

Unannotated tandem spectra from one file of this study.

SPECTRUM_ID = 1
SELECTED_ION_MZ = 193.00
Peak m/z  Abundance
42.000    999
143.000   799
$$$$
